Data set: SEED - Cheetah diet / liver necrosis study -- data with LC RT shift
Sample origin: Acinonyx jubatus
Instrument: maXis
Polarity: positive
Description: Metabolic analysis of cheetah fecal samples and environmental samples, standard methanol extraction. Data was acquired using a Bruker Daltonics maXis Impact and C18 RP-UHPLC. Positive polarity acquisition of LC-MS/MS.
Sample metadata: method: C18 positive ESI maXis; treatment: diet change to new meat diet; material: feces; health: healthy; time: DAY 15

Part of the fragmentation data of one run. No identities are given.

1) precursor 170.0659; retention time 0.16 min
peak_mz = [68.982,70.981,84.959,86.992,88.953,96.988,102.970,105.004,110.009,128.020]
I = [38,6,100,41,21,8,6,23,17,19]

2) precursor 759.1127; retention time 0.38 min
peak_mz = [121.065,138.091,540.008,622.029,623.032,624.031]
I = [29,12,2,100,15,3]

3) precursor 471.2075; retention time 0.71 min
peak_mz = [132.066,133.074,149.072,195.076,196.081,223.071,225.074,294.142,295.150,322.140]
I = [15,6,5,75,6,100,5,9,5,10]

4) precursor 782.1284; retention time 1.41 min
peak_mz = [144.080,145.083,161.108,162.109,622.026,623.030]
I = [100,9,26,6,21,4]

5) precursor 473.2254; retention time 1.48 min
peak_mz = [116.072,161.074,195.078,196.078,213.089,223.071,224.074,232.141,294.145,322.142]
I = [12,5,62,11,14,100,22,5,14,11]

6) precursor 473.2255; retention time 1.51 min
peak_mz = [116.072,122.058,166.047,195.077,196.083,223.071,224.072,232.144,294.142,322.142]
I = [7,6,5,62,13,100,17,8,10,12]

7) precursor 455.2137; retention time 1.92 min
peak_mz = [116.070,120.046,195.076,196.081,223.071,224.072,225.072,294.147,322.140]
I = [11,4,84,8,100,12,3,11,9]

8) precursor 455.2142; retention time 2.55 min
peak_mz = [116.071,122.060,179.083,195.076,196.078,223.071,224.074,232.144,294.145,322.141]
I = [12,3,3,82,8,100,16,4,9,6]

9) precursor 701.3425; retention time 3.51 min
peak_mz = [86.098,104.052,159.057,220.132,245.185,248.128,267.116,275.138,293.096,294.097]
I = [17,22,26,24,16,15,41,19,100,25]

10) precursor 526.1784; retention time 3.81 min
peak_mz = [214.952,369.178,387.188,405.194,485.152,486.156,487.150,503.163,504.167,505.169]
I = [5,11,10,17,60,13,7,100,28,7]

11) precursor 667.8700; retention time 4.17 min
peak_mz = [169.134,183.151,197.126,211.142,229.154,230.158,308.199,407.266,583.241,584.241]
I = [10,7,7,5,100,18,7,10,4,8]

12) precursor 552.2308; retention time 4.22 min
peak_mz = [148.004,411.249,429.265,460.252,500.249,516.215,518.251,534.222,536.264,552.231]
I = [12,8,3,3,9,5,6,12,8,100]

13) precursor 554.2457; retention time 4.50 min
peak_mz = [500.213,501.215,518.226,519.228,520.225,536.237,537.239,538.237,554.246]
I = [2,1,3,1,1,12,4,1,100]

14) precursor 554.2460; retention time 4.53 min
peak_mz = [148.003,484.250,500.216,502.261,518.227,519.226,536.238,537.238,538.243,554.246]
I = [1,1,3,1,3,1,11,5,1,100]

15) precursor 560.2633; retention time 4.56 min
peak_mz = [148.006,290.207,398.197,430.223,479.236,506.229,554.243,557.252,558.245,560.263]
I = [13,9,8,7,8,8,8,8,11,100]

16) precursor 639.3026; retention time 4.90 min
peak_mz = [301.155,329.148,413.174,429.166,430.171,431.183,432.182,516.237,526.254,639.301]
I = [100,16,16,98,24,72,18,31,15,27]

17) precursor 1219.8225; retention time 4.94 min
peak_mz = [335.237,353.248,354.252,371.259,372.262,389.269,390.273,407.280,813.551,814.554]
I = [16,90,21,43,12,100,27,21,24,12]

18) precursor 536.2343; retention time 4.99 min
peak_mz = [413.264,445.234,518.222,520.226,533.351,534.340,536.235]
I = [2,1,3,2,2,3,100]

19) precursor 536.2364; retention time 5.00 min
peak_mz = [157.103,281.049,443.193,464.235,502.224,518.234,533.346,534.346,536.235]
I = [5,5,6,5,5,8,20,6,100]

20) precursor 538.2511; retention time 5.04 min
peak_mz = [148.003,486.272,502.233,503.236,504.235,520.241,521.243,522.242,538.250]
I = [1,1,14,4,2,21,6,2,100]

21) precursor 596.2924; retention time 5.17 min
peak_mz = [205.102,463.231,465.292,538.259,542.285,578.279,579.281,580.294,594.286,596.293]
I = [1,2,2,2,2,10,2,2,3,100]

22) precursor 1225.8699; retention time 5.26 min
peak_mz = [355.264,356.267,373.274,374.277,375.281,391.285,799.572,800.575,817.582,818.585]
I = [60,15,100,26,4,7,7,4,22,12]

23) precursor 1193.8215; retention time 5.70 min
peak_mz = [413.267,414.270,415.273,431.277,605.396,605.897,803.542,804.546,805.550]
I = [100,26,4,2,3,2,14,8,2]

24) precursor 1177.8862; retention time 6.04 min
peak_mz = [339.269,357.280,358.283,359.286,373.275,375.290,376.293,767.583,785.593,786.596]
I = [6,100,27,3,3,17,5,2,11,6]

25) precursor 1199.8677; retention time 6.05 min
peak_mz = [413.267,414.271,415.282,416.286,417.289,433.293,434.298,805.560,807.575,808.577]
I = [94,28,100,26,4,10,3,3,13,7]

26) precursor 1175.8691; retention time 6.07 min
peak_mz = [339.268,355.263,356.267,357.280,358.283,373.275,374.278,375.289,783.579,785.586]
I = [6,17,4,100,26,24,5,11,10,4]

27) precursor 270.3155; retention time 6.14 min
peak_mz = [158.191,270.316]
I = [34,100]

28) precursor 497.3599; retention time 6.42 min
peak_mz = [124.998,160.119,177.087,184.073,439.355,497.359]
I = [5,4,5,100,4,49]

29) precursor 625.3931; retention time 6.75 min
peak_mz = [393.972,455.985,477.990,540.005,541.003,558.017,622.028,623.032,625.393]
I = [4,3,4,10,2,5,100,27,5]

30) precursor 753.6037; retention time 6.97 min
peak_mz = [163.144,177.163,181.121,191.181,195.139,323.276,324.277,341.282,359.293,360.298]
I = [10,8,10,10,18,10,8,23,100,34]

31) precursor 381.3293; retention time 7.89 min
peak_mz = [111.036,127.034,129.049,145.043,347.286,348.291,363.320,364.321,381.329]
I = [7,15,17,12,7,4,16,8,100]

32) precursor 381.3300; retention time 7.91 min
peak_mz = [109.102,111.037,113.017,127.031,129.047,145.043,363.324,364.322,365.298,381.329]
I = [5,16,6,12,18,14,9,8,9,100]

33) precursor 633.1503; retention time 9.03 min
peak_mz = [149.041,223.065,225.064,281.052,285.009,300.066,355.071,356.075,357.070,633.150]
I = [3,3,3,4,3,3,4,3,8,100]

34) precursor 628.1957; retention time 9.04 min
peak_mz = [223.064,225.043,281.053,285.009,299.064,355.071,356.072,357.068,371.100,625.391]
I = [44,18,17,30,49,100,38,26,16,19]

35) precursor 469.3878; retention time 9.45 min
peak_mz = [123.042,181.083,184.888,235.133,251.093,467.223,467.276,469.387]
I = [13,8,10,6,6,5,5,100]

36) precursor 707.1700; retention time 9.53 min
peak_mz = [184.888,223.065,299.064,300.060,355.067,356.075,357.070,361.027,371.102,707.169]
I = [1,2,1,1,1,2,2,1,1,100]

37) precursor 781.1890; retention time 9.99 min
peak_mz = [223.063,281.049,300.064,355.067,356.066,357.068,359.035,372.099,373.100,781.189]
I = [2,2,2,5,3,5,2,2,3,100]

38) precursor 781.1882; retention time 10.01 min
peak_mz = [216.929,225.068,299.065,355.069,356.073,357.067,360.038,361.027,373.101,781.189]
I = [3,4,5,10,5,8,3,3,4,100]

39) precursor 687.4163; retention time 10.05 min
peak_mz = [90.977,137.056,181.084,211.089,237.113,323.148,685.438,685.532,685.581,687.416]
I = [4,5,9,4,4,4,49,5,5,100]

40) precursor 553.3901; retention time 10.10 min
peak_mz = [137.056,221.118,295.158,298.347,313.180,314.185,550.630,551.359,551.633,553.391]
I = [3,3,2,4,15,4,100,3,54,10]

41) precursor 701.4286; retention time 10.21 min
peak_mz = [123.041,179.065,209.077,237.112,351.175,698.492,698.599,699.492,699.570,701.429]
I = [16,8,6,7,8,6,6,7,7,100]

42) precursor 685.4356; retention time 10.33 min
peak_mz = [195.099,197.080,237.107,267.116,295.144,367.175,683.351,683.436,683.584,685.436]
I = [7,5,5,6,5,5,10,10,8,100]

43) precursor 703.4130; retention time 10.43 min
peak_mz = [123.041,209.078,483.230,645.371,671.383,672.389,673.384,701.422,701.556,703.410]
I = [12,13,12,19,100,44,17,16,14,33]

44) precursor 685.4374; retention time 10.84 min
peak_mz = [123.041,137.057,193.085,195.102,197.082,221.113,683.344,683.442,683.627,685.437]
I = [22,7,7,9,8,8,12,14,11,100]

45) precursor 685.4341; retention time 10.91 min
peak_mz = [123.040,181.083,195.095,223.096,237.111,295.153,329.156,683.434,683.625,685.438]
I = [13,11,12,6,8,6,6,11,10,100]

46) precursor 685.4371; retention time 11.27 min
peak_mz = [685.437]
I = [100]

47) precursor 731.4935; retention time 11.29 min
peak_mz = [69.045,686.441,687.444,688.448,689.457]
I = [3,25,100,23,2]

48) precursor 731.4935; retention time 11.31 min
peak_mz = [69.044,226.955,551.336,685.436,686.441,687.444,688.447,689.449]
I = [5,2,2,3,20,100,21,3]

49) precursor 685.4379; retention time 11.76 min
peak_mz = [123.041,147.011,181.084,197.080,216.926,218.920,226.951,267.120,683.436,685.436]
I = [2,2,2,2,2,2,4,2,4,100]

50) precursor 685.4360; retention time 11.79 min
peak_mz = [90.976,132.990,158.964,197.078,216.921,226.954,267.124,311.145,683.390,685.436]
I = [3,2,4,3,3,2,2,2,3,100]

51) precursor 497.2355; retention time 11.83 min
peak_mz = [90.975,123.042,137.057,158.963,181.083,226.952,237.111,251.128,494.320,495.248]
I = [42,23,8,100,9,42,13,8,14,13]

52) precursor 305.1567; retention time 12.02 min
peak_mz = [91.055,132.986,249.112,303.145,305.158]
I = [5,7,5,12,100]

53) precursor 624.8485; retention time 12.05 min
peak_mz = [90.977,158.963,216.922,218.918,226.952,477.987,540.003,558.025,622.029,623.032]
I = [4,11,17,5,20,4,8,4,100,18]

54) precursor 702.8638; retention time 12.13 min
peak_mz = [90.976,158.964,226.952,227.954,294.940,362.926,430.913]
I = [4,27,100,4,4,15,6]
